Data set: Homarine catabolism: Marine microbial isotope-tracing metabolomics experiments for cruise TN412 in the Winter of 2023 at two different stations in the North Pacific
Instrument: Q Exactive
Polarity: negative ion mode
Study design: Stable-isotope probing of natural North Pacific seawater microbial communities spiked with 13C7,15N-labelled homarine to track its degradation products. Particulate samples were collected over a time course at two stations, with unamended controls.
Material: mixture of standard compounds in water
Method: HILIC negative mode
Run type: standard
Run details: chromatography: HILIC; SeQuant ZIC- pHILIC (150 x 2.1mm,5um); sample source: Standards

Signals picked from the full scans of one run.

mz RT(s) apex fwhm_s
135.050 301 3.0e5 23
213.074 301 1.6e5 5
152.038 301 1.0e5 20
197.083 301 8.6e4 20
207.088 301 6.3e4 5
64.018 302 7.5e4 19
288.072 303 1.2e5 17
61.998 303 1.1e5 10
99.019 304 3.5e5 52
92.032 304 2.0e5 26
94.040 304 1.8e5 24
73.016 304 1.3e5 28
230.105 304 1.2e5 11
154.061 304 9.2e4 8
97.003 304 8.8e4 14
164.065 304 8.6e4 65
108.032 304 8.3e4 27
187.098 304 8.1e4 23
126.066 304 7.3e4 5
239.140 304 6.9e4 22
240.089 304 6.9e4 13
135.038 304 6.4e4 21
68.024 304 6.2e4 19
266.090 305 2.0e5 26
135.043 305 1.2e5 24
126.030 305 5.7e4 9
93.019 305 5.6e4 8
116.034 306 7.3e4 24
96.032 306 5.8e4 7
154.087 307 6.7e4 35
90.970 308 5.7e4 25
293.177 309 5.9e4 24
114.935 310 7.7e4 6
182.047 310 7.4e4 17
187.081 310 6.5e4 8
199.062 311 8.7e4 51
76.003 312 1.6e5 30
121.059 312 1.4e5 49
172.051 312 7.5e4 33
115.014 312 6.9e4 5
376.094 313 3.3e5 13
240.982 313 2.4e5 15
320.085 313 1.3e5 17
208.921 314 7.8e4 9
109.995 314 1.4e5 17
81.952 314 1.1e5 12
239.105 315 1.3e5 19
227.105 316 1.1e5 18
93.020 316 5.8e4 8
96.032 316 5.6e4 12
184.062 318 2.4e5 22
143.035 318 1.4e5 41
196.062 318 1.3e5 26
160.087 318 7.2e4 20
215.094 318 6.7e4 41
214.109 318 6.3e4 18
191.093 319 2.1e5 50
191.057 319 1.1e5 39
255.100 319 9.6e4 19
132.039 319 7.6e4 38
141.066 319 6.9e4 113
187.081 319 6.6e4 48
197.083 319 6.3e4 14
135.019 319 6.1e4 40
61.004 319 6.0e4 13
148.087 319 5.8e4 14
107.024 320 6.0e5 45
123.067 320 2.4e5 26
243.100 320 1.4e5 16
61.036 320 8.3e4 5
178.073 320 8.1e4 49
179.093 320 7.6e4 45
139.062 320 7.3e4 6
241.084 320 7.3e4 44
115.014 320 6.6e4 18
251.105 320 6.1e4 9
147.075 320 5.9e4 4
168.077 320 5.7e4 7
108.019 321 3.6e5 33
148.062 321 2.1e5 36
151.070 321 7.3e4 18
64.005 321 6.4e4 7
227.202 321 5.7e4 7
162.067 322 5.6e5 51
108.056 322 5.5e5 55
177.078 322 5.4e5 49
134.071 322 5.0e5 50
172.062 322 4.7e5 40
189.078 322 4.6e5 39
93.008 322 4.2e5 49
149.046 322 4.1e5 10
121.040 322 3.7e5 64
135.055 322 2.8e5 35
174.078 322 2.7e5 51
104.024 322 2.7e5 7
84.044 322 2.2e5 58
79.029 322 2.0e5 22
164.046 322 1.7e5 33
134.059 322 1.5e5 11
201.089 322 1.5e5 17
199.073 322 1.5e5 10
218.105 322 1.1e5 55
176.094 322 1.1e5 15
180.077 322 8.7e4 9
148.070 322 8.7e4 44
223.074 322 7.7e4 18
165.041 322 7.4e4 15
92.013 322 7.3e4 30
240.089 322 7.3e4 22
252.100 322 7.0e4 27
218.068 322 6.6e4 12
266.116 322 6.3e4 15
176.065 322 6.0e4 7
203.057 322 5.7e4 8
106.020 322 5.6e4 6
185.057 323 5.8e4 10
240.100 323 5.5e4 18
107.060 324 8.2e4 33
71.013 326 7.0e4 69
96.056 328 5.4e5 8
114.019 328 2.0e5 29
110.043 328 1.9e5 17
84.027 328 1.6e5 9
205.073 328 8.2e4 30
185.046 328 6.8e4 17
126.066 328 6.1e4 38
206.046 328 5.8e4 9
126.030 328 5.6e4 20
86.024 329 5.4e5 115
119.024 329 2.1e5 37
158.072 329 2.0e5 9
169.051 329 1.4e5 69
93.045 329 1.3e5 63
242.105 329 8.5e4 96
119.043 329 8.3e4 66
175.098 329 7.2e4 13
129.045 329 6.1e4 17
264.101 329 6.0e4 9
129.091 330 5.6e4 16
119.060 331 3.3e5 27
189.089 331 9.1e4 14
215.105 331 5.9e4 36
165.077 332 2.5e5 10
110.043 332 1.9e5 58
133.059 332 1.9e5 10
176.082 332 1.7e5 21
204.089 332 1.5e5 38
155.035 332 1.3e5 6
115.050 332 1.1e5 31
72.992 332 9.1e4 34
224.094 332 9.0e4 37
139.062 332 8.6e4 13
149.054 332 7.9e4 25
226.073 332 7.9e4 23
123.030 332 6.9e4 27
215.069 332 6.5e4 5
135.038 332 6.5e4 69
266.116 332 6.3e4 5
195.067 332 5.8e4 18
133.040 333 2.6e5 11
170.047 333 7.7e4 27
100.003 333 6.7e4 20
61.017 334 3.0e5 12
94.029 334 1.7e5 25
131.053 334 1.2e5 34
134.054 334 9.8e4 37
172.051 334 8.6e4 26
197.083 334 7.7e4 38
177.041 334 7.1e4 35
276.800 335 1.4e5 7
188.905 336 3.6e5 9
226.830 336 8.0e4 11
213.074 336 2.0e5 20
316.739 336 1.6e5 12
444.643 336 1.4e5 8
116.034 336 7.3e4 36
446.640 336 6.3e4 9
318.738 336 5.9e4 16
380.714 337 4.5e5 9
74.024 337 3.6e5 46
68.024 337 8.9e4 49
92.026 337 8.1e4 9
112.998 337 7.7e4 17
115.039 337 5.5e4 66
93.020 338 7.8e4 16
122.966 338 6.7e4 8
211.882 338 5.9e4 9
215.009 338 5.5e4 4
178.073 341 8.0e4 18
251.105 341 6.6e4 25
123.038 341 6.0e4 15
96.019 342 5.5e4 11
61.002 343 2.0e5 8
61.027 343 9.4e4 40
158.035 343 8.4e4 10
148.062 345 1.4e5 5
160.051 346 2.9e5 11
95.060 346 1.7e5 64
117.045 346 1.6e5 8
146.046 346 1.1e5 16
